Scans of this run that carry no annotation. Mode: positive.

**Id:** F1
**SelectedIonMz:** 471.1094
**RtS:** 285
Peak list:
(134.994, 1447)
(141.068, 950)
(162.993, 1611)
(164.919, 1467)
(194.093, 1095)
(230.967, 1426)
(247.047, 10000)
(248.051, 2417)
(281.152, 1426)
(299.119, 1116)
(323.225, 1219)
(324.206, 1095)
(324.853, 1447)
(339.222, 992)
(355.028, 1053)
(359.239, 1447)
(363.225, 1178)
(371.212, 1074)
(374.148, 1033)
(408.939, 1033)
(411.161, 1033)
(414.266, 1013)
END

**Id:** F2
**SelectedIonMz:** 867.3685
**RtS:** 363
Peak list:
(89.104, 943)
(135.003, 819)
(216.103, 1066)
(223.999, 1020)
(307.713, 1036)
(389.204, 912)
(437.186, 1715)
(439.193, 1901)
(451.944, 834)
(453.168, 10000)
(454.173, 6274)
(455.167, 3694)
(505.878, 865)
(548.843, 850)
(580.101, 788)
(603.588, 819)
(604.526, 819)
(606.556, 1097)
(606.781, 804)
(611.088, 865)
(664.896, 804)
(727.001, 881)
END

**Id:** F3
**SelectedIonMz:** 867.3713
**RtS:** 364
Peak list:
(140.071, 488)
(167.099, 423)
(226.945, 452)
(268.915, 402)
(325.936, 380)
(411.169, 402)
(418.082, 373)
(426.230, 402)
(437.197, 660)
(438.208, 423)
(452.219, 387)
(453.168, 10000)
(454.173, 2073)
(455.171, 1183)
(456.174, 688)
(622.804, 430)
(645.384, 416)
(682.920, 373)
(729.265, 373)
(736.120, 538)
(740.820, 409)
(768.929, 387)
END

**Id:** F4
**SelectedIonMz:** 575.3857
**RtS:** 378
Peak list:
(141.094, 809)
(157.098, 1111)
(176.066, 952)
(199.065, 968)
(247.153, 825)
(279.834, 1079)
(286.961, 1031)
(288.196, 10000)
(288.263, 1539)
(289.199, 1936)
(290.204, 1714)
(293.187, 825)
(302.308, 1095)
(311.196, 873)
(317.919, 841)
(341.309, 1031)
(341.896, 905)
(353.120, 809)
(370.164, 1000)
(437.196, 809)
(460.193, 1111)
(518.968, 857)
END

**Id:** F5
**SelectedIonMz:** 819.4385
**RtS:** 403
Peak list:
(104.103, 1564)
(164.009, 1256)
(184.073, 10000)
(185.074, 1896)
(188.168, 1445)
(244.093, 1327)
(335.148, 1445)
(355.942, 1445)
(431.004, 1208)
(437.187, 1208)
(453.683, 1564)
(494.334, 1256)
(498.259, 1825)
(514.219, 1279)
(545.937, 1279)
(584.826, 1611)
(602.841, 1232)
(620.034, 1422)
(630.967, 1422)
(694.119, 1232)
(708.167, 1256)
(736.109, 1470)
END

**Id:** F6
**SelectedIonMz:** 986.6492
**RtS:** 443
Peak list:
(164.007, 1174)
(204.086, 1074)
(245.222, 1107)
(340.314, 909)
(341.302, 3687)
(342.308, 1273)
(364.036, 1141)
(364.285, 1008)
(421.271, 1141)
(464.318, 3406)
(464.942, 1107)
(466.313, 1289)
(482.325, 10000)
(483.324, 2413)
(504.304, 2959)
(526.293, 975)
(549.298, 1322)
(593.802, 1141)
(632.241, 1025)
(703.409, 992)
(725.303, 1041)
(869.665, 1008)
END

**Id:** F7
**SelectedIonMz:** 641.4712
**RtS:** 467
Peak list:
(74.998, 355)
(134.090, 337)
(142.073, 433)
(177.117, 331)
(237.176, 337)
(268.302, 428)
(271.077, 355)
(272.106, 403)
(272.237, 367)
(299.261, 349)
(321.241, 1228)
(322.241, 361)
(343.222, 10000)
(343.371, 421)
(343.924, 355)
(344.225, 3293)
(345.234, 1306)
(345.303, 446)
(346.251, 500)
(497.374, 524)
(572.289, 391)
(639.493, 391)
END

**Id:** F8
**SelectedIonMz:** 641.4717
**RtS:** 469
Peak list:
(133.085, 415)
(160.072, 353)
(184.065, 401)
(197.042, 374)
(260.288, 367)
(263.247, 381)
(288.204, 401)
(292.245, 526)
(310.095, 436)
(315.230, 471)
(321.243, 1239)
(322.238, 768)
(335.264, 450)
(339.284, 429)
(341.242, 388)
(343.062, 360)
(343.220, 10000)
(344.223, 2408)
(345.240, 1349)
(346.243, 554)
(390.259, 401)
(492.395, 401)
END

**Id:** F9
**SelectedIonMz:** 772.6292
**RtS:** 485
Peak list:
(85.102, 1089)
(98.980, 1057)
(134.823, 1268)
(184.071, 10000)
(185.077, 959)
(186.083, 1301)
(195.006, 1626)
(223.072, 927)
(243.073, 911)
(248.119, 1138)
(252.274, 911)
(264.266, 911)
(269.251, 943)
(282.283, 992)
(313.271, 1008)
(520.564, 1008)
(574.548, 1366)
(575.586, 943)
(605.543, 1122)
(661.623, 911)
(693.486, 943)
(772.618, 1106)
END

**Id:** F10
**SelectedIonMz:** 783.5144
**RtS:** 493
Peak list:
(125.000, 848)
(146.981, 1591)
(184.074, 10000)
(185.083, 1061)
(279.195, 939)
(313.293, 970)
(326.094, 879)
(337.281, 909)
(346.891, 864)
(542.499, 924)
(575.514, 1333)
(593.545, 924)
(599.332, 939)
(599.507, 1409)
(663.459, 894)
(666.480, 1318)
(667.478, 1182)
(725.511, 879)
(726.554, 1243)
(727.468, 1152)
(737.723, 1106)
(779.543, 939)
END

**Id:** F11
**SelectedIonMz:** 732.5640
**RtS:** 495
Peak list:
(86.097, 706)
(95.084, 818)
(124.995, 880)
(133.086, 731)
(135.118, 756)
(180.907, 781)
(184.073, 10000)
(185.075, 1202)
(204.086, 645)
(210.044, 719)
(270.240, 743)
(296.070, 719)
(337.306, 806)
(339.293, 967)
(378.258, 731)
(382.219, 719)
(487.177, 669)
(558.488, 855)
(589.516, 2391)
(590.526, 830)
(591.529, 1412)
(640.348, 719)
END

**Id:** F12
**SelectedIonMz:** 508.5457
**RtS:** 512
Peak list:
(109.026, 630)
(121.141, 798)
(136.074, 952)
(149.020, 618)
(158.962, 721)
(207.110, 630)
(207.173, 824)
(229.113, 669)
(239.110, 656)
(250.860, 643)
(256.269, 1312)
(258.279, 643)
(284.290, 669)
(297.341, 785)
(309.697, 888)
(313.201, 875)
(382.228, 618)
(392.364, 759)
(413.082, 630)
(476.206, 708)
(496.418, 862)
(508.544, 10000)
END

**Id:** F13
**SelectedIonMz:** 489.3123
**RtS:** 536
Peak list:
(102.063, 967)
(124.998, 711)
(149.129, 1180)
(174.133, 683)
(207.196, 782)
(213.106, 754)
(249.060, 654)
(259.177, 612)
(265.060, 640)
(275.016, 711)
(302.221, 811)
(307.169, 569)
(326.260, 626)
(345.279, 640)
(385.152, 540)
(398.158, 612)
(418.363, 526)
(430.299, 896)
(452.380, 498)
(470.441, 683)
(487.376, 626)
(489.312, 10000)
END

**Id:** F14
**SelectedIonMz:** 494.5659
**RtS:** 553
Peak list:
(121.034, 1003)
(140.073, 917)
(174.020, 1107)
(189.113, 1315)
(209.097, 969)
(212.099, 1038)
(228.938, 1177)
(242.286, 1038)
(249.182, 917)
(254.281, 934)
(268.065, 1038)
(270.315, 1678)
(271.313, 917)
(303.117, 1090)
(314.278, 1107)
(330.770, 1315)
(359.337, 1124)
(391.313, 1488)
(438.344, 848)
(469.850, 883)
(491.390, 934)
(494.565, 10000)
END

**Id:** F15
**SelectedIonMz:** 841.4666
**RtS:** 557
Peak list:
(104.106, 804)
(144.073, 779)
(146.981, 828)
(177.117, 695)
(184.073, 10000)
(204.083, 718)
(207.988, 731)
(222.170, 706)
(288.992, 779)
(305.980, 2217)
(307.001, 853)
(307.983, 938)
(564.172, 743)
(575.502, 706)
(577.515, 1267)
(640.466, 731)
(654.638, 816)
(659.580, 963)
(837.677, 1644)
(838.033, 804)
(839.660, 1644)
(841.477, 901)
END

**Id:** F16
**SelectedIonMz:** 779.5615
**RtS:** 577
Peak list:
(81.067, 546)
(86.101, 597)
(116.050, 613)
(146.980, 2428)
(171.110, 580)
(175.157, 504)
(184.073, 10000)
(186.074, 580)
(237.069, 638)
(260.118, 513)
(303.975, 529)
(431.300, 630)
(523.336, 555)
(575.500, 513)
(577.502, 529)
(597.482, 1084)
(605.559, 630)
(661.620, 908)
(721.485, 807)
(723.487, 1059)
(777.535, 689)
(779.559, 2664)
END

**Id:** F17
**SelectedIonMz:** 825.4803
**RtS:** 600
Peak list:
(109.105, 1224)
(123.118, 1300)
(164.014, 1128)
(184.072, 9023)
(184.165, 1243)
(185.075, 1128)
(206.058, 2410)
(288.195, 1338)
(288.974, 1338)
(303.983, 1779)
(305.980, 10000)
(306.976, 2695)
(314.204, 1854)
(337.262, 1128)
(361.283, 1395)
(489.413, 1128)
(542.476, 1166)
(642.581, 1166)
(762.504, 1185)
(822.629, 1224)
(823.673, 1166)
(825.482, 3020)
END

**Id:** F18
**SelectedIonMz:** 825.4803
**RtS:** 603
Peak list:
(86.098, 1082)
(103.864, 1180)
(110.104, 1000)
(125.000, 1099)
(176.060, 1049)
(184.073, 10000)
(206.056, 1902)
(233.174, 1049)
(269.868, 1000)
(287.213, 1180)
(288.202, 1754)
(305.979, 8477)
(306.051, 1213)
(542.486, 1099)
(681.528, 1115)
(707.543, 1836)
(724.527, 1000)
(762.498, 1016)
(763.495, 1131)
(822.658, 2083)
(823.622, 1361)
(825.476, 4065)
END

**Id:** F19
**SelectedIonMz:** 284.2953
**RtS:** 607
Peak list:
(59.890, 773)
(84.985, 842)
(116.936, 842)
(126.041, 842)
(146.063, 1407)
(147.071, 1572)
(159.992, 842)
(160.097, 786)
(169.063, 1062)
(170.081, 1145)
(175.062, 3752)
(176.066, 1642)
(177.049, 883)
(184.090, 1007)
(185.999, 773)
(186.055, 10000)
(186.085, 883)
(187.058, 828)
(188.078, 1986)
(199.136, 1007)
(200.072, 1600)
(242.128, 883)
END

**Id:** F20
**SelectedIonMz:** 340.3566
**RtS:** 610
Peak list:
(65.937, 886)
(86.095, 839)
(88.074, 1409)
(147.061, 854)
(147.119, 759)
(148.085, 1060)
(150.065, 1060)
(158.154, 839)
(174.064, 823)
(192.115, 1140)
(214.108, 854)
(218.943, 870)
(221.105, 870)
(230.133, 1076)
(242.001, 965)
(268.304, 1076)
(270.315, 1124)
(283.172, 1028)
(297.156, 1060)
(298.301, 997)
(338.348, 1013)
(340.357, 10000)
END

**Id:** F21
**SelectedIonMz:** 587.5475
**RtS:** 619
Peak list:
(111.118, 501)
(121.101, 555)
(146.023, 464)
(167.078, 510)
(184.073, 519)
(195.005, 610)
(208.135, 528)
(211.056, 629)
(233.058, 565)
(316.141, 610)
(340.298, 483)
(358.293, 601)
(374.236, 638)
(411.055, 474)
(418.426, 510)
(433.246, 474)
(470.366, 610)
(511.018, 519)
(545.355, 1403)
(565.967, 474)
(585.307, 537)
(587.548, 10000)
END

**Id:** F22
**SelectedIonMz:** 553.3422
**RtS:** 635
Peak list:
(119.119, 870)
(124.089, 939)
(137.101, 925)
(168.036, 870)
(214.117, 842)
(254.284, 856)
(268.298, 967)
(284.293, 1202)
(296.087, 925)
(364.174, 994)
(390.166, 1036)
(395.196, 884)
(397.372, 898)
(416.316, 842)
(441.222, 815)
(497.279, 10000)
(497.428, 898)
(498.287, 4143)
(499.286, 815)
(550.626, 3274)
(551.466, 1215)
(551.632, 2681)
END

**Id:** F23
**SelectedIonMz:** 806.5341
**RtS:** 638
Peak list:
(124.093, 1278)
(184.072, 3484)
(186.082, 1691)
(288.191, 1649)
(302.214, 1237)
(332.304, 1361)
(340.288, 1237)
(369.353, 1340)
(453.005, 1216)
(521.406, 1422)
(534.433, 1464)
(588.563, 1216)
(643.538, 1237)
(711.625, 1299)
(725.629, 1403)
(738.554, 10000)
(739.549, 5771)
(740.549, 2659)
(740.597, 1774)
(745.446, 1278)
(780.769, 1320)
(791.358, 1340)
END

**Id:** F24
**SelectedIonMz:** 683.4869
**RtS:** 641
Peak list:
(166.096, 1702)
(184.068, 1520)
(194.226, 2036)
(209.193, 1732)
(261.223, 1854)
(299.306, 1671)
(439.204, 1671)
(470.278, 1763)
(486.118, 1793)
(495.269, 1793)
(519.286, 2128)
(537.315, 1671)
(545.297, 1611)
(551.316, 1550)
(615.495, 7388)
(616.501, 10000)
(617.511, 2432)
(618.606, 1671)
(637.998, 1732)
(642.439, 1885)
(647.425, 1702)
(674.832, 1581)
END

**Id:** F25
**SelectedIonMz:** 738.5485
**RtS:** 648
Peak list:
(93.069, 748)
(95.085, 844)
(120.964, 1426)
(124.086, 831)
(164.008, 2185)
(200.202, 891)
(258.148, 748)
(260.038, 1164)
(260.165, 10000)
(261.166, 3420)
(261.196, 927)
(292.234, 772)
(575.507, 1199)
(578.513, 760)
(597.495, 820)
(599.504, 1283)
(600.517, 1057)
(681.500, 1045)
(697.473, 1306)
(698.484, 784)
(736.498, 1116)
(738.545, 4976)
END

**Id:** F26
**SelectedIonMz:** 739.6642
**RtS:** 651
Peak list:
(87.047, 1265)
(97.063, 964)
(99.114, 979)
(117.096, 979)
(120.962, 1943)
(133.087, 1024)
(137.130, 903)
(164.007, 4097)
(260.160, 10000)
(261.166, 2124)
(286.182, 919)
(288.195, 2229)
(386.680, 1039)
(419.328, 934)
(575.503, 1144)
(577.511, 934)
(599.492, 3313)
(600.515, 1476)
(602.510, 903)
(618.516, 1024)
(697.470, 2966)
(698.474, 1400)
END

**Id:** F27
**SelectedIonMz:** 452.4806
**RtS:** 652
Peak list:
(90.978, 1036)
(173.013, 794)
(184.072, 700)
(198.240, 727)
(199.000, 767)
(200.207, 727)
(226.257, 740)
(228.232, 1265)
(229.236, 700)
(230.132, 740)
(255.089, 714)
(256.257, 929)
(256.287, 700)
(275.110, 848)
(282.341, 901)
(284.301, 901)
(338.364, 888)
(340.286, 714)
(354.382, 700)
(392.992, 848)
(450.241, 740)
(452.481, 10000)
END

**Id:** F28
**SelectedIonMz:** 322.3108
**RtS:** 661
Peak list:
(79.052, 1005)
(91.085, 770)
(97.051, 1279)
(110.059, 1658)
(126.092, 862)
(158.101, 744)
(158.967, 705)
(162.050, 757)
(171.085, 875)
(180.135, 979)
(194.159, 744)
(196.073, 692)
(208.170, 731)
(214.114, 875)
(238.111, 679)
(252.137, 862)
(279.295, 797)
(280.159, 574)
(294.168, 640)
(297.135, 705)
(303.265, 718)
(322.310, 10000)
END

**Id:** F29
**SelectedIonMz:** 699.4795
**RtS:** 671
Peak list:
(45.063, 1014)
(73.042, 1185)
(101.070, 1185)
(131.035, 997)
(166.093, 1031)
(184.073, 10000)
(208.225, 962)
(247.209, 1168)
(264.278, 911)
(364.966, 1048)
(370.356, 980)
(490.369, 1048)
(511.092, 997)
(531.048, 1203)
(538.176, 928)
(551.511, 980)
(598.496, 1031)
(629.477, 1272)
(630.476, 1100)
(631.488, 1512)
(643.516, 945)
(685.454, 997)
END

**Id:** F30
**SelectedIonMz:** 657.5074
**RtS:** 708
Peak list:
(125.089, 2053)
(125.134, 1759)
(213.121, 1788)
(218.917, 2229)
(226.950, 1730)
(259.962, 1700)
(266.268, 1847)
(273.913, 2434)
(314.081, 1759)
(319.121, 1877)
(319.222, 1877)
(321.241, 3459)
(323.340, 2170)
(340.298, 1788)
(357.399, 1788)
(374.225, 1671)
(520.373, 1759)
(576.487, 1759)
(601.510, 1877)
(648.980, 1818)
(654.690, 1877)
(657.512, 10000)
END

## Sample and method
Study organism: Homo sapiens
Instrument: maXis
Preparation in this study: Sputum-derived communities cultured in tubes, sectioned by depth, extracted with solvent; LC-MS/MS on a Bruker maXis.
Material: sputum culture section
Treatment: untreated
Title: 3D WinCF Tubes
Accession: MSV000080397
